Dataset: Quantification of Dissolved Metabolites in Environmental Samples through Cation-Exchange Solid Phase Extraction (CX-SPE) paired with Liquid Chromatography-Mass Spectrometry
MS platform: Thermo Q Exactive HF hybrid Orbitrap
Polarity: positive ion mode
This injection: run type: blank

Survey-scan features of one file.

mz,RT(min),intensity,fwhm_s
207.124,10.18,2.2e4,28
158.092,10.18,2.1e4,11
209.154,10.18,2.0e4,328
220.119,10.18,1.7e4,10
182.129,10.18,1.5e4,8
539.227,10.20,6.6e4,118
133.063,10.20,2.8e4,20
165.077,10.20,2.1e4,10
525.106,10.20,2.0e4,37
193.002,10.20,2.0e4,19
204.124,10.20,1.7e4,8
109.101,10.20,1.7e4,11
428.275,10.21,1.9e4,31
164.082,10.21,1.9e4,8
515.988,10.21,1.8e4,15
188.093,10.21,1.7e4,8
157.134,10.21,1.7e4,5
150.091,10.21,1.7e4,20
185.129,10.21,1.7e4,9
352.259,10.21,1.5e4,16
406.056,10.21,1.5e4,7
158.118,10.21,1.3e4,9
106.053,10.23,5.1e4,8
145.986,10.23,2.8e4,213
475.143,10.23,2.7e4,16
150.112,10.23,1.8e4,24
353.207,10.23,1.6e4,49
448.194,10.24,3.8e4,19
492.324,10.24,2.3e4,86
397.398,10.24,1.9e4,142
452.322,10.24,1.5e4,8
180.102,10.27,1.7e4,45
229.199,10.27,1.5e4,13
133.063,10.29,2.3e4,13
490.710,10.29,2.0e4,11
415.132,10.29,1.9e4,8
170.027,10.29,1.7e4,13
171.074,10.29,1.7e4,5
233.915,10.29,1.4e4,9
135.067,10.29,1.2e4,10
106.053,10.31,4.8e4,11
385.099,10.31,4.6e4,14
574.205,10.31,1.7e4,6
89.108,10.31,1.5e4,104
587.249,10.31,1.4e4,11
152.029,10.32,5.7e4,11
129.041,10.34,2.4e4,12
576.193,10.34,2.1e4,28
596.186,10.34,2.0e4,8
251.223,10.34,1.6e4,14
167.118,10.34,1.2e4,9
245.150,10.34,1.2e4,6
353.042,10.35,2.3e4,11
141.955,10.35,1.9e4,5
128.071,10.35,1.5e4,33
275.104,10.35,1.5e4,14
169.097,10.35,1.4e4,13
266.173,10.37,2.3e4,105
230.150,10.37,2.0e4,7
96.058,10.37,1.5e4,17
505.221,10.37,1.3e4,14
101.116,10.37,1.2e4,15
275.277,10.38,1.9e4,47
243.149,10.38,1.5e4,31
175.108,10.38,1.3e4,9
135.055,10.38,1.2e4,14
361.603,10.40,1.5e4,7
161.092,10.42,5.6e4,9
227.251,10.42,1.6e4,17
223.038,10.43,2.1e4,8
158.081,10.43,1.9e4,132
313.996,10.43,1.9e4,25
532.721,10.43,1.6e4,14
162.113,10.43,1.4e4,9
233.112,10.43,1.3e4,9
335.158,10.45,1.4e4,47
389.601,10.45,1.4e4,8
490.710,10.46,2.3e4,10
475.143,10.46,2.2e4,8
227.139,10.46,1.8e4,10
261.121,10.46,1.7e4,14
230.150,10.46,1.6e4,5
298.176,10.46,1.4e4,8
176.139,10.48,1.8e4,137
164.107,10.48,1.6e4,13
61.042,10.48,1.5e4,50
152.071,10.48,1.5e4,12
115.095,10.48,1.5e4,6
128.107,10.50,2.8e4,59
351.991,10.50,2.0e4,54
193.002,10.50,1.7e4,11
88.096,10.50,1.7e4,7
416.373,10.50,1.5e4,7
407.050,10.51,1.9e4,19
540.230,10.51,1.9e4,26
189.087,10.51,1.8e4,14
166.086,10.51,1.7e4,13
244.118,10.51,1.6e4,13
434.039,10.51,1.6e4,10
489.991,10.51,1.6e4,10
181.108,10.51,1.6e4,7
315.300,10.51,1.5e4,31
393.291,10.51,1.4e4,7
133.063,10.53,2.6e4,14
379.591,10.53,1.6e4,18
140.057,10.54,3.0e4,198
276.895,10.54,1.8e4,8
470.206,10.54,1.8e4,20
86.097,10.54,1.6e4,11
114.055,10.54,1.2e4,7
140.107,10.54,1.2e4,11
204.124,10.56,2.0e4,9
302.305,10.56,1.7e4,66
245.113,10.56,1.4e4,10
374.029,10.56,1.3e4,8
195.113,10.56,1.2e4,11
96.058,10.57,1.3e4,22
352.047,10.61,3.6e4,55
475.705,10.61,2.7e4,61
430.023,10.61,2.7e4,90
316.015,10.61,1.8e4,90
150.112,10.61,1.8e4,12
281.149,10.61,1.4e4,10
84.058,10.61,1.2e4,8
175.108,10.62,1.7e4,53
233.112,10.62,1.7e4,16
452.321,10.62,1.5e4,8
63.064,10.62,1.3e4,7
191.018,10.62,1.3e4,13
195.088,10.64,1.6e4,49
160.108,10.64,1.6e4,34
173.129,10.64,1.6e4,19
227.253,10.64,1.5e4,10
131.162,10.65,1.8e4,38
135.102,10.65,1.3e4,10
139.098,10.67,2.6e4,23
252.137,10.67,1.8e4,23
164.093,10.67,1.7e4,14
217.107,10.67,1.7e4,24
156.102,10.67,1.7e4,12
210.112,10.67,1.5e4,23
155.082,10.67,1.5e4,35
89.060,10.67,1.3e4,22
229.072,10.67,1.3e4,10
251.223,10.67,1.3e4,9
180.113,10.67,1.2e4,20
88.022,10.69,1.7e4,48
178.986,10.69,1.5e4,10
84.081,10.70,1.7e4,18
128.118,10.72,4.3e4,17
153.113,10.72,3.3e4,20
116.082,10.72,3.2e4,8
169.108,10.72,3.2e4,6
144.113,10.72,2.9e4,6
139.097,10.72,2.8e4,5
112.095,10.72,2.7e4,6
74.080,10.72,2.1e4,6
170.092,10.72,2.0e4,23
169.097,10.72,1.6e4,13
292.876,10.72,1.6e4,7
158.118,10.72,1.3e4,13
86.072,10.73,2.1e4,8
181.108,10.73,2.1e4,17
319.055,10.73,1.9e4,17
256.264,10.73,1.4e4,12
151.050,10.73,1.3e4,8
136.022,10.75,6.0e4,73
106.053,10.75,4.6e4,7
398.000,10.75,1.7e4,41
490.710,10.75,1.7e4,10
186.222,10.75,1.6e4,9
227.250,10.75,1.5e4,14
429.198,10.75,1.5e4,11
176.092,10.75,1.5e4,6
428.275,10.77,1.5e4,10
126.086,10.77,1.5e4,8
135.067,10.77,1.4e4,14
198.149,10.78,1.8e4,305
157.134,10.78,1.4e4,16
154.097,10.80,6.4e4,8
137.082,10.80,4.3e4,8
154.134,10.80,4.3e4,7
139.098,10.80,3.8e4,12
99.067,10.80,3.2e4,9
156.113,10.80,3.2e4,12
155.093,10.80,3.2e4,13
170.129,10.80,2.9e4,18
178.108,10.80,2.1e4,18
132.077,10.80,1.8e4,11
159.113,10.80,1.5e4,7
184.108,10.80,1.4e4,20
164.118,10.80,1.3e4,8
106.053,10.81,3.9e4,4
112.040,10.81,2.0e4,114
127.050,10.81,1.4e4,15
506.039,10.83,1.8e4,43
411.260,10.83,1.4e4,17
416.373,10.83,1.3e4,15
213.094,10.84,7.0e4,45
323.057,10.84,6.1e4,698
140.034,10.84,3.0e4,124
133.063,10.84,2.5e4,44
147.076,10.84,1.8e4,28
178.986,10.84,1.5e4,5
158.096,10.84,1.2e4,13
314.017,10.86,4.6e4,119
515.988,10.86,2.0e4,54
369.101,10.86,1.8e4,11
175.071,10.86,1.7e4,9
85.040,10.86,1.7e4,53
299.160,10.86,1.4e4,14
233.915,10.86,1.4e4,9
233.124,10.88,2.4e4,14
181.097,10.88,1.4e4,20
393.291,10.88,1.3e4,14
185.129,10.88,1.2e4,10
131.118,10.88,1.2e4,11
230.150,10.89,1.9e4,241
250.178,10.89,1.7e4,224
186.912,10.89,1.6e4,12
212.900,10.89,1.4e4,13
124.039,10.91,3.9e4,17
141.102,10.91,2.1e4,68
407.050,10.91,1.6e4,24
162.103,10.91,1.6e4,29
352.260,10.91,1.4e4,33
261.121,10.91,1.4e4,16
354.026,10.91,1.4e4,8
128.071,10.91,1.3e4,44
176.092,10.91,1.3e4,12
317.997,10.91,1.2e4,32
421.200,10.93,1.5e4,33
525.106,10.93,1.2e4,8
489.991,10.96,1.8e4,41
98.985,10.96,1.7e4,69
452.322,10.96,1.6e4,15
150.091,10.96,1.6e4,46
84.081,10.96,1.4e4,14
82.053,10.96,1.2e4,6
374.029,10.97,1.7e4,21
229.199,10.97,1.5e4,73
67.030,10.97,1.3e4,23
233.112,10.99,1.6e4,27
315.301,10.99,1.5e4,21
179.065,11.01,3.3e4,159
135.102,11.01,1.4e4,9
114.055,11.01,1.4e4,13
156.102,11.01,1.2e4,14
226.211,11.01,1.2e4,15
169.097,11.02,1.6e4,36
135.055,11.02,1.6e4,103
129.957,11.02,1.4e4,18
160.108,11.02,1.4e4,5
280.900,11.02,1.4e4,9
115.095,11.02,1.3e4,10
188.128,11.02,1.2e4,8
86.097,11.02,1.2e4,12
399.891,11.04,1.4e4,24
226.905,11.04,1.4e4,8
210.113,11.05,1.4e4,9
250.892,11.05,1.2e4,10
296.918,11.07,1.3e4,9
229.072,11.10,1.4e4,15
157.134,11.10,1.3e4,13
281.150,11.10,1.3e4,13
209.043,11.15,1.9e4,21
475.705,11.15,1.7e4,7
416.373,11.15,1.6e4,8
135.102,11.15,1.6e4,11
336.180,11.15,1.5e4,23
198.185,11.15,1.3e4,15
98.097,11.15,1.3e4,19
151.050,11.15,1.3e4,18
298.176,11.15,1.3e4,22
391.961,11.15,1.2e4,8
447.160,11.17,1.7e4,12
120.081,11.17,1.2e4,7
275.278,11.18,1.7e4,186
164.136,11.18,1.4e4,19
174.112,11.18,1.2e4,6
186.222,11.20,1.6e4,30
152.071,11.20,1.3e4,13
532.439,11.20,1.2e4,4
335.978,11.21,2.3e4,117
224.100,11.21,1.9e4,352
135.044,11.21,1.6e4,47
474.894,11.21,1.5e4,11
401.888,11.21,1.3e4,26
115.095,11.21,1.3e4,9
139.075,11.23,1.4e4,7
159.113,11.25,1.8e4,28
181.170,11.25,1.5e4,20
132.077,11.26,2.2e4,17
285.229,11.26,1.3e4,5
137.082,11.28,2.2e4,12
369.101,11.28,1.9e4,25
181.108,11.28,1.6e4,7
180.102,11.28,1.5e4,17
420.121,11.28,1.3e4,15
126.078,11.31,2.6e4,80
374.029,11.31,1.4e4,10
304.900,11.31,1.4e4,14
114.103,11.33,6.4e4,5
102.067,11.33,5.3e4,8
130.098,11.33,4.0e4,5
142.098,11.33,3.4e4,16
153.114,11.33,3.1e4,10
128.118,11.33,2.8e4,8
100.051,11.33,2.7e4,21
99.067,11.33,2.4e4,7
152.118,11.33,1.8e4,8
179.093,11.33,1.6e4,6
217.107,11.33,1.5e4,51
175.098,11.33,1.3e4,24
153.102,11.33,1.3e4,14
304.176,11.33,1.3e4,18
381.110,11.33,1.2e4,11
127.050,11.33,1.2e4,12
106.050,11.34,4.5e4,14
431.033,11.34,4.1e4,18
98.097,11.34,1.5e4,6
170.092,11.34,1.5e4,11
214.180,11.34,1.5e4,12
422.184,11.34,1.4e4,8
167.107,11.34,1.4e4,14
252.137,11.34,1.3e4,9
164.093,11.34,1.2e4,6
181.097,11.36,1.6e4,14
371.092,11.36,1.5e4,33
413.266,11.36,1.4e4,6
453.015,11.39,4.7e4,23
474.997,11.39,4.1e4,20
564.144,11.39,2.7e4,18
608.107,11.39,2.1e4,19
152.071,11.39,1.3e4,14
261.121,11.39,1.3e4,8
419.001,11.41,4.3e4,18
586.125,11.41,2.1e4,16
82.049,11.41,1.3e4,23
352.059,11.42,4.7e4,18
335.158,11.42,1.6e4,8
136.022,11.44,5.2e4,20
108.045,11.46,2.6e4,21
291.069,11.46,2.1e4,77
184.920,11.46,1.5e4,9
140.107,11.46,1.3e4,16
96.056,11.47,7.1e4,19
120.056,11.47,4.0e4,13
148.112,11.47,2.3e4,43
133.063,11.47,2.0e4,13
120.081,11.47,1.9e4,29
106.065,11.47,1.9e4,22
70.041,11.47,1.9e4,23
77.039,11.47,1.5e4,42
249.123,11.47,1.3e4,17
94.053,11.47,1.2e4,10
114.055,11.49,1.5e4,19
85.040,11.49,1.3e4,5
233.112,11.50,2.0e4,21
135.102,11.50,1.5e4,29
158.096,11.50,1.5e4,108
153.102,11.50,1.3e4,13
156.102,11.50,1.2e4,31
156.138,11.50,1.2e4,6
106.053,11.52,4.4e4,74
84.081,11.52,2.4e4,26
98.097,11.52,1.7e4,28
412.993,11.54,2.1e4,17
227.139,11.54,1.6e4,18
126.970,11.54,1.5e4,22
141.047,11.55,4.9e4,34
210.998,11.55,1.5e4,12
147.055,11.55,1.5e4,133
143.154,11.55,1.5e4,47
86.097,11.55,1.5e4,33
256.263,11.55,1.4e4,17
184.170,11.55,1.2e4,29
133.063,11.58,2.0e4,19
157.170,11.58,1.3e4,9
336.180,11.58,1.2e4,15
101.116,11.60,1.4e4,8
186.222,11.60,1.3e4,25
96.058,11.60,1.3e4,13
398.000,11.60,1.2e4,18
421.173,11.62,1.4e4,23
150.014,11.62,1.4e4,9
161.129,11.63,4.8e4,155
246.134,11.63,1.5e4,15
397.974,11.63,1.3e4,7
108.081,11.65,1.7e4,138
103.095,11.66,1.4e4,26
166.086,11.66,1.3e4,16
227.253,11.66,1.3e4,58
180.102,11.68,1.5e4,72
358.162,11.68,1.5e4,19
167.107,11.68,1.4e4,9
302.305,11.68,1.4e4,14
422.869,11.68,1.3e4,10
489.991,11.70,1.7e4,13
128.071,11.70,1.5e4,7
